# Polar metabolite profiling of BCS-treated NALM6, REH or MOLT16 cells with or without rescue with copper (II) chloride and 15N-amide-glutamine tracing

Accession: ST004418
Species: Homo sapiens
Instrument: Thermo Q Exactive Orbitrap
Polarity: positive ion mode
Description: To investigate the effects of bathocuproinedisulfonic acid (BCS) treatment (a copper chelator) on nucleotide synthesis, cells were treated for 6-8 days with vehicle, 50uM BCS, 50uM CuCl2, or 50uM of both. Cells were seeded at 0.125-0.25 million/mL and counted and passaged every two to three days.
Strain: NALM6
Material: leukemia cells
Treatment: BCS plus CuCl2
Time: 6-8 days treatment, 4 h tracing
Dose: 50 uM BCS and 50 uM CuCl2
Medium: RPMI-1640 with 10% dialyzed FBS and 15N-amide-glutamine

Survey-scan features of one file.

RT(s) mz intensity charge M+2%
10 146.980 9.4e4 - -
12 101.071 5.3e5 - -
12 113.964 2.2e5 - -
12 170.093 9.9e4 - -
12 117.066 9.5e4 - -
12 102.066 8.6e4 - -
12 165.077 6.8e4 - -
12 141.077 6.7e4 - -
12 191.093 6.1e4 - -
44 126.103 2.4e5 - -
54 98.071 5.8e5 - -
54 112.087 3.2e5 - -
54 103.087 2.8e5 - -
54 111.092 1.9e5 - -
54 140.118 5.0e4 - -
55 238.199 7.2e4 - -
60 128.118 2.5e5 - -
60 86.079 8.2e4 - -
60 119.082 7.1e4 - -
60 130.098 7.0e4 - -
60 167.129 5.5e4 - -
60 110.020 5.0e4 - -
75 87.092 4.3e5 - -
75 126.103 4.2e5 - -
75 103.087 3.9e5 - -
75 112.087 3.8e5 - -
75 128.118 3.1e5 - -
75 153.114 2.5e5 - -
75 111.092 2.0e5 - -
75 99.092 9.9e4 - -
75 115.087 9.9e4 - -
75 119.082 9.4e4 - -
75 142.098 9.2e4 - -
75 130.098 8.6e4 - -
75 113.107 8.0e4 - -
75 140.118 7.3e4 - -
75 167.129 6.8e4 - -
75 192.125 5.3e4 - -
79 123.081 5.1e4 - -
85 182.191 4.1e5 1 -
99 909.543 1.9e5 1 -
100 625.515 4.4e5 1 -
100 603.534 3.8e5 1 -
100 885.543 3.3e5 1 -
100 884.538 2.8e5 - -
100 810.524 2.7e5 - -
100 863.556 2.0e5 - -
100 100.509 2.0e5 - -
100 311.257 1.6e5 - -
100 860.536 9.7e4 - -
100 784.506 9.2e4 - -
102 901.341 3.9e5 1 -
102 610.536 3.7e5 - -
102 876.553 3.6e5 1 -
102 605.549 2.9e5 1 -
102 852.550 2.7e5 - -
102 662.570 2.0e5 - -
102 660.554 2.0e5 - -
102 599.503 1.7e5 - -
102 575.502 1.5e5 - -
102 865.572 1.4e5 - -
102 87.839 1.1e5 - -
103 822.632 6.5e5 1 -
103 237.196 6.4e5 - -
103 882.596 5.9e5 1 -
103 377.165 5.4e5 - -
103 84.507 5.1e5 - -
103 89.071 4.5e5 - -
103 123.055 4.2e5 - -
103 86.060 3.9e5 - -
103 538.520 3.3e5 1 -
103 691.308 3.2e5 - -
103 313.272 3.1e5 - -
103 87.062 2.8e5 - -
103 684.198 2.6e5 - -
103 738.504 2.3e5 - -
103 944.418 2.3e5 - -
105 776.549 5.4e5 1 -
105 89.953 5.3e5 - -
105 90.177 5.2e5 - -
105 81.505 5.1e5 - -
105 676.296 4.1e5 - -
105 449.336 4.0e5 - -
105 778.567 3.9e5 1 -
105 654.330 3.9e5 1 -
105 716.519 3.7e5 1 -
105 700.567 3.7e5 - -
105 822.595 3.4e5 1 -
105 658.289 3.3e5 - -
105 87.286 3.1e5 - -
105 612.552 2.9e5 - -
105 85.394 2.8e5 - -
105 820.579 2.6e5 - -
105 369.350 2.5e5 - -
105 722.507 2.5e5 - -
105 89.840 2.5e5 - -
105 636.552 2.2e5 - -
105 730.569 2.1e5 - -
105 690.501 2.1e5 - -
105 613.555 1.9e5 - -
105 672.270 1.8e5 - -
106 742.571 6.0e5 1 -
106 742.534 6.0e5 1 -
106 84.396 5.3e5 - -
106 800.610 5.2e5 1 -
106 190.050 5.1e5 - -
106 87.063 4.8e5 - -
106 764.551 4.4e5 1 -
106 638.568 4.0e5 1 -
106 85.398 3.6e5 - -
106 87.623 3.5e5 - -
106 338.340 3.5e5 - -
106 87.398 3.3e5 - -
106 824.611 3.0e5 - -
106 82.955 3.0e5 - -
106 78.174 3.0e5 - -
106 884.608 3.0e5 - -
106 828.550 2.9e5 - -
106 184.070 2.9e5 - -
106 878.565 2.9e5 1 -
106 89.618 2.7e5 - -
106 351.242 2.6e5 - -
106 86.950 2.5e5 - -
106 406.998 2.3e5 - -
106 778.531 2.3e5 - -
106 740.555 2.3e5 - -
106 526.362 2.3e5 - -
106 88.289 2.3e5 - -
106 84.283 2.2e5 - -
106 354.335 2.2e5 - -
106 92.733 2.1e5 - -
106 87.509 2.1e5 - -
106 85.174 2.0e5 - -
106 90.290 2.0e5 - -
106 752.512 1.9e5 - -
106 620.433 1.9e5 - -
106 818.565 1.9e5 - -
106 87.735 1.9e5 - -
106 82.951 1.9e5 - -
106 634.537 1.8e5 - -
106 92.285 1.8e5 - -
106 738.539 1.7e5 - -
106 611.539 1.7e5 - -
106 644.558 1.7e5 - -
106 86.727 1.7e5 - -
106 83.067 1.5e5 - -
106 88.065 1.4e5 - -
106 92.956 1.4e5 - -
106 92.620 1.3e5 - -
106 864.637 1.3e5 - -
106 447.346 1.2e5 - -
106 81.729 1.2e5 - -
106 85.170 1.1e5 - -
106 78.503 1.1e5 - -
108 680.516 6.5e5 - -
108 352.319 5.0e5 - -
108 692.553 4.1e5 - -
108 721.552 3.2e5 - -
108 690.536 3.1e5 1 -
108 81.393 2.7e5 - -
108 81.618 2.6e5 - -
108 785.646 2.4e5 - -
108 576.409 2.1e5 - -
108 728.518 2.1e5 - -
108 816.586 1.7e5 - -
108 488.358 1.7e5 - -
108 81.170 1.4e5 - -
108 870.989 1.3e5 - -
108 81.617 1.3e5 - -
109 256.850 4.5e5 3 -
109 475.087 2.8e5 - -
109 678.500 2.0e5 - -
109 756.580 1.8e5 - -
109 78.285 1.6e5 - -
109 749.577 1.5e5 - -
110 329.003 4.0e5 - -
110 530.288 4.0e5 - -
110 295.189 3.9e5 - -
110 441.125 3.4e5 - -
110 125.000 2.6e5 - -
110 466.174 2.4e5 - -
110 729.587 2.2e5 - -
110 678.465 2.2e5 - -
110 392.253 2.1e5 - -
110 255.122 2.0e5 - -
110 342.189 1.9e5 - -
112 352.159 4.8e5 - -
112 336.325 3.8e5 - -
112 689.553 3.4e5 - -
112 401.340 2.9e5 - -
112 681.520 2.5e5 - -
112 765.519 2.4e5 - -
112 277.178 1.4e5 - -
112 783.598 1.3e5 - -
112 821.584 1.2e5 - -
112 308.278 1.2e5 - -
112 227.200 9.7e4 - -
112 241.179 8.8e4 - -
113 862.621 5.3e5 1 -
113 675.537 4.9e5 - -
